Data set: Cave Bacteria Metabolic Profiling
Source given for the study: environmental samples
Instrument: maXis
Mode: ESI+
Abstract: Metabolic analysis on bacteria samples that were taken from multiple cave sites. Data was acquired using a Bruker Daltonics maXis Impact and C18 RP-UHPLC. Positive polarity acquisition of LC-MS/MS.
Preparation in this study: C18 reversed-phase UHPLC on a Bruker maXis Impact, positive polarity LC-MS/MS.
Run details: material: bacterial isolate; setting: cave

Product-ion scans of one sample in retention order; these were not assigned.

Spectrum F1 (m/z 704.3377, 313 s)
over 50%: 183.149, 211.143, 351.142, 379.139
15 to 50%: 116.071, 229.153, 284.067, 285.067, 326.206, 327.210, 352.150, 380.142, 644.015
up to 15%: 477.189

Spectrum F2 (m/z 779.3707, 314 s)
over 50%: 280.144, 308.139
15 to 50%: 281.147, 309.142, 472.238
up to 15%: 198.123, 213.066, 226.118, 227.120, 229.155, 310.141, 355.161, 357.177, 473.242

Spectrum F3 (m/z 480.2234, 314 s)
over 50%: 266.128
15 to 50%: 267.131
up to 15%: 129.102, 167.061, 185.071, 187.106, 195.053, 213.064, 214.067, 224.078, 238.098, 248.119, 268.136, 294.121

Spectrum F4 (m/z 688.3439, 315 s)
over 50%: 211.144, 335.149, 363.143
15 to 50%: 183.149, 326.206, 336.150
up to 15%: 110.071, 116.071, 212.148, 229.154, 240.077, 268.074, 364.144, 460.193

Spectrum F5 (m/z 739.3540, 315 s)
over 50%: 183.149, 386.160, 414.154
15 to 50%: 116.070, 211.144, 326.204, 387.161, 415.156, 511.210, 624.294, 739.348
up to 15%: 212.148, 229.151, 414.223

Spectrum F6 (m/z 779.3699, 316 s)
over 50%: 280.144, 308.139
15 to 50%: 309.141, 472.239
up to 15%: 115.087, 167.060, 198.125, 226.118, 227.122, 281.146, 310.144, 355.162, 375.184, 473.242

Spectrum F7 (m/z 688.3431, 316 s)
over 50%: 335.150, 363.144
15 to 50%: 116.070, 183.149, 211.144, 229.153, 326.207, 336.154, 364.143
up to 15%: 184.150, 212.149, 268.072, 327.208, 460.195

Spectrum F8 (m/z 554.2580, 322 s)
over 50%: 296.101, 324.096
15 to 50%: 212.082, 213.066, 297.106
up to 15%: 116.071, 129.100, 167.060, 229.154, 280.144, 281.155, 306.082, 325.103, 338.228

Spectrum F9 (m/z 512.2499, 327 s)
over 50%: 280.144
15 to 50%: 212.080, 281.146, 308.138
up to 15%: 120.079, 129.103, 167.060, 185.073, 195.055, 213.067, 245.108, 245.129, 262.133, 309.139

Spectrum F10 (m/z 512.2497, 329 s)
over 50%: 280.143
15 to 50%: 281.146, 308.139
up to 15%: 120.080, 167.060, 183.150, 185.071, 195.054, 212.081, 213.066, 262.134, 266.128, 282.145, 309.143

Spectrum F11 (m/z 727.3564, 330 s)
over 50%: 183.150, 374.160, 402.154
15 to 50%: 211.144, 326.207, 375.163, 403.157
up to 15%: 184.150, 229.155, 307.080, 327.208, 376.168, 499.206, 612.289

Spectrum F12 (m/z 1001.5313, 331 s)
over 50%: 383.228
15 to 50%: 120.081, 217.124, 229.155, 244.130, 286.173, 365.209, 384.234, 399.208, 472.248, 472.321, 627.354
up to 15%: 281.149, 939.620

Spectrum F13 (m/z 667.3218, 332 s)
over 50%: 264.113, 292.108
15 to 50%: 265.116, 293.110
up to 15%: 167.060, 185.072, 195.056, 213.067, 229.154, 294.110

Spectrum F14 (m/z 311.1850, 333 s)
over 50%: 153.056, 209.117
15 to 50%: 191.106, 210.123, 237.114
up to 15%: 83.058, 103.059, 110.070, 125.056, 127.076, 135.047, 154.054, 168.059, 305.140

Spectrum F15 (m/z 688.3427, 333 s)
over 50%: 183.149, 211.144, 335.150, 363.144
15 to 50%: 268.071, 326.207, 336.152
up to 15%: 116.071, 184.151, 229.153, 250.061, 327.210, 364.146, 460.196

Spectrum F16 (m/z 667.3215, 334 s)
over 50%: 264.113, 292.108
15 to 50%: 265.116, 293.111
up to 15%: 185.070, 195.055, 213.066, 263.139, 266.117, 294.112

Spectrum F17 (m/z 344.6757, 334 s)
over 50%: 268.071, 335.149
15 to 50%: 105.034, 116.071, 250.060, 336.151
up to 15%: 106.038, 110.071, 222.067, 240.078, 251.065, 267.087, 269.074, 279.089

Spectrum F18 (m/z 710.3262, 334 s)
over 50%: 710.324
15 to 50%: 613.272
up to 15%: 116.075, 129.101, 211.143, 229.152, 250.066, 326.204, 348.190, 374.157, 500.192, 501.188, 567.266, 614.276

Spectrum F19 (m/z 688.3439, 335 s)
over 50%: 183.149, 211.144, 335.149, 363.144
15 to 50%: 268.072, 326.205, 336.153, 364.147
up to 15%: 116.071, 184.151, 212.147, 229.154, 250.061, 460.197

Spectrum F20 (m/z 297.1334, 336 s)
over 50%: 133.065
15 to 50%: 105.072, 134.065, 145.103
up to 15%: 84.084, 117.018, 120.082, 123.084, 124.013, 131.018, 143.085, 147.117, 227.161, 271.073

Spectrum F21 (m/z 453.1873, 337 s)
over 50%: 453.188
15 to 50%: 97.029, 105.036, 110.071, 116.073, 129.104, 175.118, 195.061, 195.086, 227.101, 241.074, 314.164, 399.692, 433.223

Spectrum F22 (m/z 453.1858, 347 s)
over 50%: 453.188
15 to 50%: 319.120
up to 15%: 84.082, 110.072, 116.072, 129.075, 129.100, 154.152, 212.179, 223.152, 239.092, 274.111, 305.248, 451.142

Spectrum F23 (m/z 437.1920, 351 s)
over 50%: 437.193
15 to 50%: 303.119
up to 15%: 86.098, 110.070, 129.103, 168.113, 171.085, 196.991, 225.095, 226.128, 259.093, 277.133, 279.051, 415.705

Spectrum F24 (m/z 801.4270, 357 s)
over 50%: 229.154
15 to 50%: 230.156, 335.149, 363.142
up to 15%: 183.149, 211.142, 212.149, 284.221, 364.147, 439.289, 440.287, 460.197, 461.198, 573.275

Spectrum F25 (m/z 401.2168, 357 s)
over 50%: 335.149
15 to 50%: 229.152, 250.062, 268.073, 336.155, 363.146
up to 15%: 105.033, 115.964, 129.100, 269.077, 285.105, 311.950, 338.191, 339.194

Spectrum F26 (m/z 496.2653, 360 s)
over 50%: 184.074, 311.256
15 to 50%: 185.077
up to 15%: 98.983, 124.998, 140.072, 158.087, 176.047, 237.221, 312.260, 323.120, 324.257, 335.255, 377.211

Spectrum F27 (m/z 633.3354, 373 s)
over 50%: 280.144, 308.138
15 to 50%: 281.146
up to 15%: 116.067, 167.061, 183.148, 195.056, 211.145, 212.143, 213.066, 229.153, 282.144, 309.141, 326.202

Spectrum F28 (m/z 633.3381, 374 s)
over 50%: 280.143, 308.138
15 to 50%: 281.146, 309.142
up to 15%: 167.063, 183.148, 185.068, 195.054, 211.145, 213.066, 229.154, 310.143, 326.206, 405.197

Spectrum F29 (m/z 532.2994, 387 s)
over 50%: 159.093, 256.226
15 to 50%: 101.074, 120.079, 130.068, 166.088, 200.106, 231.108, 248.140, 249.119, 277.117, 313.131, 416.185, 518.243

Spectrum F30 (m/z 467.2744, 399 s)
over 50%: 155.010, 313.275
15 to 50%: 95.082, 98.983, 109.103, 215.105, 240.235, 257.254, 310.093, 356.101, 362.255, 407.181, 449.264
up to 15%: 237.090

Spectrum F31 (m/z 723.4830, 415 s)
over 50%: 723.482
up to 15%: 120.078, 135.007, 147.084, 184.067, 186.130, 194.125, 360.196, 362.165, 398.179, 440.266, 514.779, 607.302, 662.329

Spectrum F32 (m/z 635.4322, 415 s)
over 50%: 635.433
up to 15%: 107.965, 158.094, 159.096, 226.158, 262.749, 301.159, 308.231, 314.172, 321.243, 326.192, 365.134, 366.127, 399.203

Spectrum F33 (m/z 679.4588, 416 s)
over 50%: 679.456
15 to 50%: 365.135
up to 15%: 99.082, 130.121, 187.141, 217.194, 239.139, 266.873, 270.104, 302.193, 544.312, 547.507, 592.700, 639.292

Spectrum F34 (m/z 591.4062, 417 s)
over 50%: 591.406
up to 15%: 84.042, 120.081, 160.984, 166.063, 272.917, 277.132, 280.133, 292.884, 365.131, 389.171, 437.207, 477.196, 588.225

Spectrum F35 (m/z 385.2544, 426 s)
over 50%: 385.253
15 to 50%: 225.045
up to 15%: 46.038, 110.099, 131.073, 133.092, 137.033, 182.133, 211.066, 213.162, 223.066, 230.112, 319.052, 383.210

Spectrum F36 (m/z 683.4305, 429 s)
over 50%: 683.435
15 to 50%: 405.163
up to 15%: 101.073, 116.074, 132.108, 133.056, 133.092, 243.135, 341.222, 345.245, 403.213, 437.164, 441.195, 622.014

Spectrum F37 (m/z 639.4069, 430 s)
over 50%: 639.408
up to 15%: 86.098, 109.102, 120.082, 169.133, 184.077, 186.082, 195.076, 205.062, 301.139, 327.222, 335.175, 395.439, 566.771

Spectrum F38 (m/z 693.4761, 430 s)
over 50%: 693.474
up to 15%: 119.089, 121.063, 133.099, 142.944, 187.108, 211.139, 272.740, 295.766, 359.201, 365.140, 413.172, 463.233, 663.245

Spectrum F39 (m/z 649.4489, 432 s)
over 50%: 649.448
up to 15%: 86.100, 133.065, 155.012, 184.073, 244.130, 277.214, 327.223, 336.144, 353.210, 368.681, 405.227, 553.321, 601.263

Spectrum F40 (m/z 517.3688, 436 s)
over 50%: 517.370
up to 15%: 107.965, 120.080, 144.053, 239.089, 261.116, 277.117, 293.214, 293.244, 327.223, 333.140, 345.232, 349.178, 471.134

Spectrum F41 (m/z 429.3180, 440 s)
over 50%: 429.316
up to 15%: 135.932, 140.077, 241.194, 257.004, 276.139, 319.081, 320.295, 324.323, 328.293, 339.219, 351.166, 395.265, 427.319

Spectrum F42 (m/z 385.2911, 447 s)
over 50%: 385.290
up to 15%: 127.087, 147.120, 162.139, 167.061, 174.104, 199.148, 215.788, 285.052, 319.045, 324.322, 327.227, 334.898, 348.174

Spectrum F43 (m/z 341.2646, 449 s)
over 50%: 341.266
15 to 50%: 339.186
up to 15%: 105.031, 139.120, 147.079, 152.114, 161.009, 161.094, 163.076, 181.099, 184.137, 215.198, 301.140, 321.828

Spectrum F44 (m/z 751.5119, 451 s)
over 50%: 751.513
up to 15%: 87.046, 89.057, 161.901, 164.922, 222.876, 298.129, 310.210, 321.233, 327.231, 343.223, 399.155, 452.324, 674.813

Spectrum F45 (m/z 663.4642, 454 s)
over 50%: 663.463
up to 15%: 90.080, 110.076, 184.075, 245.114, 283.264, 321.243, 327.229, 328.236, 339.251, 343.223, 415.049, 451.897, 622.024

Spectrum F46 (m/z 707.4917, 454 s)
over 50%: 707.493
15 to 50%: 184.073
up to 15%: 87.054, 130.067, 133.086, 185.074, 247.208, 268.138, 305.244, 327.230, 329.226, 394.432, 395.222, 401.319

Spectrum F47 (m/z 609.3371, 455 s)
over 50%: 609.338
up to 15%: 87.043, 178.140, 183.157, 305.251, 313.179, 313.210, 321.240, 327.228, 328.238, 329.236, 380.166, 407.194, 483.961

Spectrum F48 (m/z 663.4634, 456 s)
over 50%: 663.462
15 to 50%: 327.232, 622.024
up to 15%: 184.073, 204.121, 258.111, 328.236, 341.210, 349.242, 360.231, 477.241, 497.270, 558.018, 623.034

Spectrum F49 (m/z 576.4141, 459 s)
over 50%: 576.412
15 to 50%: 164.917, 301.138
up to 15%: 97.098, 133.995, 142.060, 183.153, 208.986, 223.103, 247.999, 273.213, 314.291, 329.241, 364.191

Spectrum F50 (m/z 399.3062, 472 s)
over 50%: 399.307
15 to 50%: 115.964
up to 15%: 100.082, 119.091, 135.083, 138.950, 153.049, 166.203, 206.119, 215.081, 234.085, 244.182, 245.245, 394.001

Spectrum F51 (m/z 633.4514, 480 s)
over 50%: 633.453
up to 15%: 195.115, 213.118, 217.131, 256.997, 257.156, 295.150, 301.144, 305.250, 307.219, 310.168, 327.224, 329.250, 351.245

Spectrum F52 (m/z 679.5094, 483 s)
over 50%: 351.249
15 to 50%: 352.254
up to 15%: 305.245, 306.246, 349.268, 350.273, 353.259, 378.336, 677.479

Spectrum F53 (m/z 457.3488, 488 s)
over 50%: 457.349
up to 15%: 107.083, 112.072, 149.135, 218.039, 220.216, 227.116, 235.194, 257.186, 291.247, 298.091, 339.278, 340.196, 426.014

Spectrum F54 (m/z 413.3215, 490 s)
over 50%: 413.322
up to 15%: 95.087, 109.069, 119.083, 136.065, 147.118, 153.052, 195.085, 200.153, 231.111, 237.153, 249.093, 253.109, 267.211

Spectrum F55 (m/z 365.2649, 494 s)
over 50%: 365.265
15 to 50%: 305.242
up to 15%: 107.087, 108.056, 123.116, 159.116, 165.129, 180.151, 181.091, 189.191, 201.164, 215.067, 287.156, 325.210

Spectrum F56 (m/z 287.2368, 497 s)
over 50%: 287.236
15 to 50%: 105.069, 119.087, 135.079, 143.086, 161.097, 173.131, 175.110, 185.134, 203.143, 227.173, 231.173, 269.223, 285.220

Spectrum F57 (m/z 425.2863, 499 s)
over 50%: 425.286
up to 15%: 101.019, 171.007, 171.028, 187.111, 189.089, 205.082, 229.109, 236.137, 269.086, 284.812, 301.136, 321.226, 412.772

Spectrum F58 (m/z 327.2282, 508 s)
over 50%: 327.229
up to 15%: 91.057, 93.069, 123.119, 151.076, 169.135, 173.106, 185.170, 196.868, 201.023, 201.178, 228.135, 236.072, 285.287

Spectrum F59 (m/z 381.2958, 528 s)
over 50%: 107.083, 109.123, 133.101, 147.120, 185.099, 195.949, 214.253, 215.267, 247.033, 303.315, 321.309, 338.340, 345.342, 381.293

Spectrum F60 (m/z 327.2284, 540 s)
over 50%: 327.227
15 to 50%: 263.888, 325.212
up to 15%: 98.986, 103.055, 112.076, 119.081, 158.102, 168.090, 183.192, 233.071, 241.083, 246.039, 285.272
